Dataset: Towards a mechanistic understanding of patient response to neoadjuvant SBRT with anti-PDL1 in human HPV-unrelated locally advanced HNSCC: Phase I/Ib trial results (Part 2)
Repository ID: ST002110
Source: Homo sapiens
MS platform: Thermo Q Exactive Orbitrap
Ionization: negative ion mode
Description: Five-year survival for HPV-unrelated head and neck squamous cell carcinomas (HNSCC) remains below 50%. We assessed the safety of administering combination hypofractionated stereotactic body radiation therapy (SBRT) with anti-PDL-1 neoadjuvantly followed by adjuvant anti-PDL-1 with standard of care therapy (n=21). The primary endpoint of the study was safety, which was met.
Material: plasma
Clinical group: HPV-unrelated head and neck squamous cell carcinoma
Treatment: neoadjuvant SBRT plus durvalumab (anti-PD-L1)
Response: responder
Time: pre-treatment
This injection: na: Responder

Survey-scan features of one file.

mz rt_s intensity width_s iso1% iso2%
204.943 78 1.4e4 40 - -
156.040 78 1.2e4 49 - -
128.045 78 1.2e4 49 - -
168.040 78 1.1e4 48 - -
142.025 78 9.7e3 48 - -
218.959 78 9.4e3 40 - -
214.072 78 9.1e3 8 - -
153.867 78 7.0e3 21 - -
132.945 78 6.7e3 3 - -
130.013 78 6.3e3 37 - -
96.027 78 5.8e3 23 - -
154.050 78 5.6e3 9 - -
173.056 78 4.8e3 4 - -
121.003 79 1.0e4 40 - -
151.025 79 5.5e3 11 - -
184.072 80 4.7e3 3 - -
76.986 80 4.7e4 43 - -
152.045 80 3.4e4 51 - -
139.014 80 9.5e3 51 - -
154.025 80 7.3e3 46 - -
152.885 80 6.4e3 48 - -
111.019 81 8.3e4 50 - -
72.992 81 8.2e4 54 - -
96.008 81 6.4e4 55 - -
115.014 81 2.8e4 49 - -
192.928 81 1.8e4 8 - -
106.013 81 8.0e3 31 - -
232.975 81 6.0e3 25 - -
106.003 81 5.6e3 4 - -
196.061 81 5.2e3 4 - -
83.012 81 5.0e3 5 - -
134.046 81 4.9e3 5 - -
85.998 81 9.9e3 24 - -
159.014 81 6.9e3 3 - -
190.050 81 6.2e3 13 - -
176.969 81 6.0e3 7 - -
354.993 81 5.3e3 9 - -
170.081 81 4.7e3 3 - -
97.028 82 7.1e3 36 - -
289.995 82 6.6e3 20 - -
142.061 82 5.5e3 4 - -
368.985 82 4.5e3 2 - -
183.926 82 5.4e4 44 - -
73.015 82 1.9e4 42 - -
184.915 82 5.2e3 4 - -
86.006 82 4.6e3 6 - -
141.029 83 2.7e4 52 - -
99.027 83 1.5e4 44 - -
107.995 83 1.1e4 41 - -
178.050 83 1.0e4 8 - -
159.040 83 7.5e3 45 - -
76.011 83 4.8e3 12 - -
159.938 83 4.1e3 4 - -
257.925 83 3.8e3 5 - -
344.998 83 1.3e4 11 - -
166.899 83 8.5e3 49 - -
144.019 83 6.1e3 11 - -
131.035 85 1.4e4 7 - -
261.941 85 6.3e3 32 - -
144.040 85 8.1e3 43 - -
126.943 85 4.0e3 3 - -
88.987 86 3.8e4 34 - -
103.002 86 3.8e4 36 - -
155.001 86 3.2e4 48 - -
126.030 86 2.4e4 50 - -
127.013 86 2.3e4 57 - -
136.014 86 1.6e4 49 - -
118.013 86 8.6e3 45 - -
96.976 86 7.5e3 17 - -
104.010 86 7.5e3 38 - -
118.931 86 1.1e4 36 - -
169.122 86 5.1e3 4 - -
192.077 86 4.8e3 3 - -
176.983 86 4.2e3 5 - -
171.040 87 5.0e3 21 - -
154.086 87 4.2e3 4 - -
90.932 87 2.5e4 44 - -
181.991 87 6.9e3 6 - -
150.001 87 4.3e3 5 - -
197.807 88 2.6e4 12 - -
195.810 88 2.2e4 4 - -
112.003 88 1.5e4 49 - -
199.804 88 1.3e4 12 - -
236.971 88 1.1e4 48 - -
216.853 88 9.4e3 21 - -
165.836 88 8.8e3 21 - -
167.056 88 6.1e3 20 - -
154.050 88 5.5e3 9 - -
83.049 88 5.3e3 7 - -
240.910 88 5.3e3 12 - -
134.071 88 5.0e3 3 - -
226.965 88 4.7e3 3 - -
173.056 88 4.6e3 7 - -
147.019 89 6.8e3 10 - -
162.019 89 5.3e3 12 - -
153.054 89 4.8e3 4 - -
158.089 89 4.5e3 4 - -
131.035 90 9.8e3 6 - -
207.945 90 6.6e3 10 - -
76.957 90 4.8e3 6 - -
201.076 91 4.1e3 8 - -
102.018 91 4.5e4 49 - -
299.802 91 2.4e4 53 - -
114.029 91 1.1e4 39 - -
243.909 91 1.1e4 35 - -
144.029 91 7.7e3 42 - -
109.998 91 6.7e3 18 - -
115.001 91 6.0e3 10 - -
199.097 91 5.3e3 17 - -
145.014 91 5.1e3 7 - -
83.995 91 4.8e3 4 - -
365.003 91 4.8e3 8 - -
106.003 91 4.2e3 5 - -
142.899 92 7.6e4 47 - -
100.003 92 6.8e4 53 - -
140.985 92 4.3e4 53 - -
174.889 92 3.6e4 42 - -
163.839 92 8.9e3 19 - -
154.946 92 8.6e3 22 - -
68.994 92 6.2e3 6 - -
231.123 92 5.7e3 3 - -
121.941 92 5.7e3 11 - -
138.055 92 4.6e3 10 - -
257.819 92 4.6e3 6 - -
126.944 92 4.1e3 4 - -
162.055 93 4.1e3 6 - -
224.938 93 6.1e3 13 - -
176.969 93 5.2e3 10 - -
144.065 93 4.5e3 5 - -
188.905 93 4.1e3 6 - -
91.029 94 1.5e5 2 - -
147.055 94 5.0e3 8 - -
196.905 94 5.7e3 18 - -
134.046 94 5.6e3 3 - -
174.969 95 5.6e3 8 - -
227.916 95 1.8e4 43 - -
309.823 95 1.7e4 49 - -
188.985 95 1.7e4 7 - -
107.925 95 6.7e3 8 - -
167.020 95 6.0e3 9 - -
86.006 95 5.3e3 10 - -
197.903 95 4.8e3 5 - -
136.898 95 4.3e3 4 - -
264.836 96 6.5e3 32 - -
213.149 96 4.7e3 3 - -
201.112 96 2.4e4 9 - -
83.012 96 5.6e3 10 - -
218.982 96 5.3e3 6 - -
126.934 97 6.0e3 14 - -
186.113 98 8.9e4 5 9 -
118.965 98 2.4e4 24 - -
210.925 98 8.5e3 30 - -
207.105 98 6.6e3 11 - -
140.071 98 6.4e3 16 - -
105.029 98 5.5e3 31 - -
126.943 98 4.5e3 7 - -
128.979 98 4.0e3 4 - -
101.034 99 4.7e4 52 - -
90.018 99 3.9e4 35 - -
117.029 99 1.6e4 45 - -
196.910 99 1.5e4 49 - -
131.045 99 1.1e4 11 - -
203.990 99 9.0e3 7 - -
214.948 99 8.8e3 19 - -
116.971 99 5.9e3 6 - -
128.009 99 5.2e3 12 - -
101.974 100 7.1e3 30 - -
82.016 100 5.7e3 4 - -
128.958 100 1.2e5 11 - -
125.034 100 8.5e4 52 - -
116.034 100 5.5e4 48 - -
88.002 100 5.1e4 50 - -
129.029 100 3.6e4 51 - -
142.974 100 2.6e4 10 - -
96.019 100 2.0e4 49 - -
100.963 100 2.0e4 5 - -
132.029 100 1.9e4 49 - -
207.941 100 1.7e4 35 - -
156.990 100 1.6e4 8 - -
91.930 100 1.3e4 43 - -
178.942 100 1.3e4 14 - -
170.056 100 1.2e4 6 - -
194.923 100 1.1e4 18 - -
210.900 100 9.2e3 14 - -
119.946 100 8.3e3 9 - -
226.965 100 8.2e3 6 - -
128.003 100 7.3e3 11 - -
184.915 100 7.1e3 6 - -
261.914 100 6.8e3 3 - -
109.014 100 6.7e3 32 - -
97.028 100 6.5e3 9 - -
116.958 100 6.3e3 3 - -
172.141 100 6.1e3 4 - -
234.923 100 5.8e3 5 - -
232.921 100 5.6e3 14 - -
151.014 100 5.2e3 18 - -
171.001 101 7.0e3 15 - -
115.002 101 6.3e3 7 - -
142.019 101 6.2e3 6 - -
192.964 101 5.6e3 13 - -
150.001 101 5.5e3 11 - -
196.842 102 1.1e5 49 - -
114.018 102 6.6e4 59 - -
73.039 102 3.4e4 42 - -
130.982 102 3.3e4 49 - -
91.002 102 2.0e4 32 - -
180.972 102 1.6e4 14 - -
116.053 102 1.6e4 35 - -
190.928 102 1.6e4 34 - -
174.991 102 1.6e4 27 - -
136.931 102 1.4e4 19 - -
159.978 102 1.3e4 42 - -
148.918 102 1.1e4 39 - -
178.948 102 9.0e3 11 - -
148.948 102 8.5e3 40 - -
108.027 102 6.5e3 7 - -
189.006 102 6.4e3 11 - -
146.960 102 1.3e5 19 - -
256.959 102 1.2e4 7 - -
189.974 102 1.0e4 13 - -
147.920 102 8.3e3 19 - -
151.025 102 7.3e3 5 - -
218.982 102 7.0e3 2 - -
176.959 102 6.1e3 2 - -
211.882 102 5.5e3 2 - -
126.864 102 4.5e3 4 - -
283.264 103 1.3e4 50 - -
130.086 103 2.8e4 3 - -
164.071 103 5.5e4 2 - -
131.070 103 5.3e4 2 - -
140.045 103 4.6e4 46 - -
215.092 103 2.8e4 4 - -
84.019 103 1.6e4 53 - -
100.022 103 1.3e4 46 - -
116.049 104 1.5e5 2 - -
137.023 104 1.4e5 2 - -
232.059 104 1.4e5 2 - -
287.044 104 1.3e5 2 - -
204.066 104 1.2e5 2 - -
261.041 104 9.2e4 2 - -
186.113 104 6.2e4 2 - -
98.034 104 4.6e4 11 - -
229.108 104 4.1e4 4 - -
298.807 104 1.7e5 56 - -
65.013 104 1.5e5 53 - -
136.050 104 1.4e5 47 - -
130.065 104 1.2e5 2 - -
213.113 104 1.1e5 4 - -
72.008 104 1.1e5 53 - -
100.932 104 1.1e5 2 - -
541.265 104 9.1e4 2 - -
160.934 104 8.9e4 2 - -
243.124 104 8.3e4 4 - -
189.112 104 7.6e4 3 - -
385.207 104 7.3e4 1 - -
185.081 104 6.4e4 4 - -
245.139 104 5.6e4 5 - -
301.653 104 5.5e4 1 - -
137.034 104 5.4e4 55 - -
179.056 104 5.3e4 2 - -
242.139 104 5.1e4 2 - -
118.925 104 4.7e4 27 - -
96.959 104 4.6e4 2 - -
139.050 104 4.2e4 48 - -
164.045 104 4.1e4 13 - -
244.931 104 3.5e4 37 - -
112.039 104 3.0e4 12 - -
259.118 104 2.8e4 3 - -
110.023 104 2.8e4 59 - -
175.096 104 2.7e4 2 - -
273.134 104 2.5e4 5 - -
144.044 104 2.5e4 2 - -
127.075 104 2.4e4 14 - -
113.988 104 2.3e4 10 - -
79.029 104 1.9e4 59 - -
84.021 104 1.9e4 6 - -
111.055 104 1.8e4 9 - -
139.075 104 1.8e4 2 - -
141.054 104 1.7e4 14 - -
139.039 104 1.6e4 2 - -
140.034 104 1.4e4 11 - -
190.948 105 1.6e5 1 - -
110.035 105 1.6e5 13 - -
95.024 105 1.5e5 55 - -
302.660 105 1.2e5 2 40 -
69.008 105 1.2e5 61 - -
153.018 105 1.2e5 1 - -
82.040 105 1.1e5 15 - -
186.055 105 7.7e4 1 - -
135.044 105 6.6e4 2 - -
73.028 105 6.3e4 28 - -
145.086 105 6.1e4 6 - -
303.145 105 4.0e4 2 - -
248.973 105 3.4e4 2 - -
171.047 105 3.4e4 1 - -
151.050 105 2.9e4 7 - -
142.050 105 2.8e4 12 - -
166.061 105 2.7e4 29 - -
104.952 105 2.6e4 16 - -
125.096 105 2.5e4 3 - -
143.045 105 2.5e4 52 - -
201.077 105 2.4e4 4 - -
141.066 105 1.9e4 3 - -
193.050 105 1.6e4 2 - -
123.055 105 1.5e5 10 - -
311.160 105 1.4e5 2 - -
345.165 105 1.3e5 1 - -
344.157 105 1.1e5 2 - -
288.620 105 1.0e5 2 - -
258.171 105 9.3e4 2 - -
105.044 105 8.7e4 6 - -
459.245 105 8.5e4 2 - -
155.070 105 7.7e4 3 - -
114.933 105 6.8e4 17 - -
309.668 105 6.0e4 2 - -
100.039 105 5.3e4 50 - -
525.270 105 4.7e4 2 - -
141.091 105 3.7e4 7 - -
160.953 105 3.4e4 5 - -
283.119 105 3.0e4 2 - -
294.812 105 2.9e4 29 - -
299.150 105 2.9e4 5 - -
94.028 105 2.8e4 4 - -
181.086 105 2.5e4 4 - -
161.046 105 2.2e4 3 - -
227.201 105 1.9e4 15 - -
126.055 105 1.6e4 6 - -
257.139 105 1.7e5 4 - -
146.960 105 1.4e5 3 - -
309.101 105 1.4e5 2 - -
143.107 105 1.2e5 14 - -
101.059 105 1.0e5 44 - -
387.185 105 8.5e4 2 - -
87.044 105 8.1e4 15 - -
153.091 105 7.4e4 2 - -
291.136 105 6.8e4 2 - -
261.134 105 6.5e4 3 - -
197.081 105 6.4e4 3 - -
213.025 105 4.2e4 2 - -
92.973 105 4.1e4 8 - -
241.108 105 3.6e4 4 - -
156.066 105 3.2e4 4 - -
207.926 105 2.4e4 16 - -
113.059 105 1.9e4 4 - -
313.826 105 1.8e4 57 - -
217.002 106 1.6e5 3 - -
192.082 106 1.3e5 2 - -
215.001 106 1.1e5 1 - -
169.086 106 9.9e4 3 - -
164.926 106 9.6e4 3 - -
256.628 106 9.1e4 1 - -
337.168 106 7.3e4 1 - -
171.138 106 6.9e4 13 - -
331.176 106 6.1e4 2 - -
637.344 106 6.1e4 2 - -
146.922 106 5.7e4 4 - -
227.092 106 5.3e4 5 - -
415.197 106 5.3e4 1 - -
242.943 106 5.1e4 2 - -
193.926 106 4.9e4 4 - -
163.951 106 4.6e4 4 - -
165.055 106 4.3e4 3 - -
269.140 106 4.0e4 5 - -
146.938 106 3.7e4 2 - -
329.161 106 3.6e4 2 - -
241.057 106 3.5e4 3 - -
269.123 106 3.3e4 2 - -
207.941 106 3.2e4 3 - -
166.923 106 3.2e4 3 - -
115.005 106 3.1e4 6 - -
122.023 106 3.1e4 12 - -
285.134 106 3.0e4 5 - -
190.928 106 2.9e4 3 - -
217.144 106 2.7e4 6 - -
232.975 106 2.6e4 3 - -
155.107 106 2.5e4 4 - -
178.948 106 2.3e4 2 - -
218.959 106 2.1e4 3 - -
162.933 106 1.8e4 5 - -
88.011 106 1.6e4 4 - -
259.155 106 1.6e5 2 - -
172.993 106 1.1e5 4 - -
255.233 106 9.6e4 41 - -
613.359 106 9.1e4 2 - -
271.155 106 8.4e4 4 - -
234.975 106 6.0e4 5 - -
160.938 106 4.7e4 4 - -
177.967 106 4.5e4 4 - -
223.097 106 3.6e4 2 - -
235.973 106 3.6e4 6 - -
221.957 106 3.5e4 5 - -
192.928 106 3.5e4 5 - -
231.160 106 3.4e4 4 - -
283.155 106 3.1e4 6 - -
93.000 106 2.7e4 5 - -
236.971 106 2.5e4 4 - -
565.302 106 2.5e4 3 - -
178.942 106 2.4e4 4 - -
161.063 106 2.0e4 2 - -
148.918 106 1.9e4 4 - -
